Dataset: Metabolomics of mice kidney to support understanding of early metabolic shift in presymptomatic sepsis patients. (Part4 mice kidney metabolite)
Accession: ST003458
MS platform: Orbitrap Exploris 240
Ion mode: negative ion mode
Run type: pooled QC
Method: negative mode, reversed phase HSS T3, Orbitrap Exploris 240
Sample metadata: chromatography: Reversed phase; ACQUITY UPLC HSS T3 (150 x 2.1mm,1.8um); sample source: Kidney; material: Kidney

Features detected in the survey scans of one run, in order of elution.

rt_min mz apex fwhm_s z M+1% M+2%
5.06 431.063 2.3e5 3 - - -
5.06 135.032 1.8e5 3 - - -
5.06 589.073 1.8e5 3 - - -
5.06 649.147 1.6e5 3 - - -
5.06 335.061 1.6e5 3 - - -
5.06 205.035 1.5e5 3 - - -
5.06 557.137 1.4e5 3 - - -
5.06 188.941 1.3e5 5 1 23 -
5.06 588.066 1.2e5 3 - - -
5.06 326.057 1.2e5 3 - - -
5.06 270.083 1.2e5 3 - - -
5.06 366.998 1.2e5 3 - - -
5.06 635.079 8.5e4 3 - - -
5.06 157.931 8.1e4 4 - - -
5.06 241.119 7.6e4 3 - - -
5.06 408.001 7.4e4 3 - - -
5.06 143.952 7.0e4 5 - - -
5.06 383.042 6.6e4 3 - - -
5.06 191.020 6.2e4 3 - - -
5.06 111.009 5.8e4 3 - - -
5.07 237.092 2.4e5 2 - - -
5.07 501.000 1.1e5 3 - - -
5.07 682.072 7.6e4 3 - - -
5.08 459.997 2.7e5 3 1 21 -
5.08 484.937 2.5e5 3 - - -
5.08 401.967 1.9e5 5 - - -
5.08 486.933 1.3e5 3 - - -
5.08 485.944 1.3e5 3 - - -
5.08 449.968 1.1e5 3 - - -
5.08 332.146 1.1e5 2 - - -
5.08 504.994 9.8e4 3 - - -
5.08 415.231 9.3e4 5 - - -
5.08 428.059 8.7e4 3 - - -
5.08 487.941 7.5e4 3 - - -
5.08 520.913 7.1e4 3 - - -
5.08 559.922 6.9e4 3 - - -
5.08 522.910 6.8e4 2 - - -
5.08 494.965 6.8e4 2 - - -
5.09 386.139 2.3e5 3 - - -
5.09 272.162 2.1e5 3 - - -
5.09 403.964 6.0e4 5 - - -
5.10 464.227 8.6e4 3 - - -
5.12 267.098 2.5e5 3 - - -
5.12 372.189 9.1e4 3 - - -
5.12 357.251 6.6e4 5 - - -
5.13 282.084 2.4e5 3 - - -
5.13 205.840 1.6e5 5 - - -
5.13 311.974 1.5e5 3 - - -
5.13 207.837 1.5e5 5 - - -
5.13 381.126 1.5e5 3 1 14 -
5.13 332.031 1.3e5 3 - - -
5.13 322.002 1.2e5 3 - - -
5.13 329.183 1.1e5 3 - - -
5.13 313.971 1.0e5 2 - - -
5.13 356.104 7.8e4 3 - - -
5.13 163.847 6.4e4 5 - - -
5.14 432.124 4.3e5 3 1 18 -
5.14 354.107 2.5e5 3 - - -
5.14 330.167 1.7e5 3 - - -
5.14 202.072 1.6e5 3 1 16 -
5.14 300.041 1.4e5 3 - - -
5.14 318.131 1.4e5 3 - - -
5.14 301.049 1.3e5 3 - - -
5.14 290.013 1.2e5 3 - - -
5.14 428.215 1.1e5 3 - - -
5.14 288.157 1.0e5 3 - - -
5.14 291.021 9.7e4 3 - - -
5.14 329.983 8.4e4 3 - - -
5.16 278.115 4.0e5 3 1 12 -
5.16 483.221 6.1e4 3 - - -
5.17 531.279 1.6e5 3 - - -
5.17 294.110 1.4e5 3 - - -
5.17 316.151 1.0e5 3 - - -
5.17 203.002 7.8e4 3 - - -
5.18 380.005 3.6e5 3 1 14 4
5.18 324.978 3.1e5 3 - - -
5.18 335.007 2.3e5 3 - - -
5.18 363.941 1.3e5 3 - - -
5.18 318.005 1.2e5 3 - - -
5.18 303.070 1.0e5 3 - - -
5.18 382.954 1.0e5 3 - - -
5.18 326.975 8.6e4 3 - - -
5.18 376.010 8.4e4 3 - - -
5.18 357.952 8.1e4 3 - - -
5.18 351.051 7.6e4 3 - - -
5.18 272.125 7.6e4 3 - - -
5.18 298.078 7.4e4 3 - - -
5.18 480.937 7.3e4 3 - - -
5.18 339.838 6.7e4 37 - - -
5.18 504.748 6.3e4 3 - - -
5.18 383.961 6.2e4 3 - - -
5.19 132.868 2.8e5 26 - - -
5.19 182.046 1.8e5 3 - - -
5.19 458.262 1.6e5 3 - - -
5.19 396.001 1.4e5 3 - - -
5.19 343.198 1.1e5 3 - - -
5.19 471.294 7.3e4 3 - - -
5.21 251.104 4.4e5 3 1 11 -
5.21 485.284 2.9e5 3 1 22 -
5.21 385.972 1.3e5 3 - - -
5.21 375.943 1.1e5 3 - - -
5.21 377.941 5.7e4 3 - - -
5.22 373.173 1.1e5 3 - - -
5.22 571.321 9.0e4 3 - - -
5.23 553.238 1.4e5 2 - - -
5.23 257.914 8.2e4 25 - - -
5.24 308.125 2.1e5 3 - - -
5.24 402.113 1.1e5 3 - - -
5.24 743.348 8.7e4 3 - - -
5.24 134.988 8.6e4 65 - - -
5.24 484.289 8.2e4 3 - - -
5.25 332.031 4.3e5 3 - - -
5.25 311.974 4.2e5 3 1 7 61
5.25 322.003 3.6e5 3 1 10 29
5.25 371.071 1.7e5 2 - - -
5.25 286.026 8.2e4 3 - - -
5.25 287.034 8.1e4 3 - - -
5.25 486.268 7.4e4 3 - - -
5.25 275.997 6.5e4 3 - - -
5.25 324.095 6.3e4 3 - - -
5.26 276.945 3.5e5 3 - - -
5.26 286.973 3.5e5 3 - - -
5.26 231.947 1.9e5 3 - - -
5.26 312.921 1.6e5 3 - - -
5.26 266.916 1.5e5 3 - - -
5.26 302.893 1.4e5 3 - - -
5.26 241.976 1.3e5 3 - - -
5.26 304.889 1.3e5 3 - - -
5.26 267.924 1.2e5 3 - - -
5.26 266.090 1.1e5 2 - - -
5.26 314.918 1.0e5 3 - - -
5.26 276.031 9.7e4 3 - - -
5.26 268.913 9.6e4 3 - - -
5.26 304.026 9.5e4 3 - - -
5.26 278.942 9.4e4 3 - - -
5.26 195.811 9.1e4 7 - - -
5.26 322.950 8.8e4 3 - - -
5.26 269.921 7.4e4 3 - - -
5.26 821.908 6.8e4 3 2 98 -
5.26 98.061 6.6e4 3 - - -
5.26 236.929 6.5e4 26 - - -
5.26 374.157 6.1e4 2 - - -
5.26 233.944 5.8e4 3 - - -
5.27 207.837 2.3e5 10 - - -
5.27 281.114 1.9e5 3 - - -
5.27 197.902 1.5e5 20 - - -
5.27 197.808 1.1e5 7 - - -
5.27 163.847 9.6e4 9 - - -
5.27 161.850 9.0e4 9 - - -
5.27 199.805 5.8e4 8 - - -
5.28 217.866 4.0e5 19 - - -
5.28 219.845 2.0e5 19 - - -
5.28 123.902 1.0e5 10 - - -
5.28 129.867 6.6e4 8 - - -
5.30 227.997 3.4e5 3 - - -
5.30 239.903 1.6e5 26 - - -
5.30 256.955 1.1e5 26 - - -
5.31 344.183 3.2e5 3 - - -
5.31 462.221 1.4e5 3 - - -
5.31 375.968 1.3e5 3 - - -
5.31 429.211 8.0e4 3 - - -
5.31 385.997 8.0e4 3 - - -
5.31 396.026 7.9e4 3 - - -
5.31 189.858 7.6e4 25 - - -
5.31 331.178 7.1e4 3 - - -
5.32 357.961 4.0e5 3 1 11 58
5.32 321.985 2.4e5 3 - - -
5.32 531.222 1.6e5 3 - - -
5.32 332.014 1.5e5 3 - - -
5.32 323.982 8.2e4 3 - - -
5.32 367.990 6.1e4 3 - - -
5.33 340.005 4.6e5 3 1 24 77
5.33 352.030 2.0e5 3 1 12 -
5.33 520.176 1.7e5 3 - - -
5.33 315.065 1.1e5 3 - - -
5.33 305.036 9.0e4 3 - - -
5.33 359.230 8.8e4 3 - - -
5.33 343.010 8.3e4 3 - - -
5.33 314.057 7.6e4 3 - - -
5.33 400.231 7.3e4 3 - - -
5.33 317.065 6.2e4 3 - - -
5.33 363.011 5.9e4 3 - - -
5.34 346.162 1.2e5 3 - - -
5.34 427.991 1.1e5 3 - - -
5.34 417.962 9.6e4 3 - - -
5.34 409.930 8.5e4 3 - - -
5.34 351.055 5.8e4 3 - - -
5.35 397.061 2.8e5 3 - - -
5.35 295.094 1.8e5 3 - - -
5.35 209.057 1.6e5 3 - - -
5.35 407.933 1.5e5 3 - - -
5.35 233.013 1.5e5 3 - - -
5.35 290.118 1.3e5 3 - - -
5.35 389.168 1.1e5 3 - - -
5.35 382.993 8.9e4 3 - - -
5.35 277.083 8.0e4 3 - - -
5.35 357.214 6.7e4 3 - - -
5.35 343.210 6.5e4 3 - - -
5.35 387.189 6.5e4 5 - - -
5.36 292.130 3.9e5 3 - - -
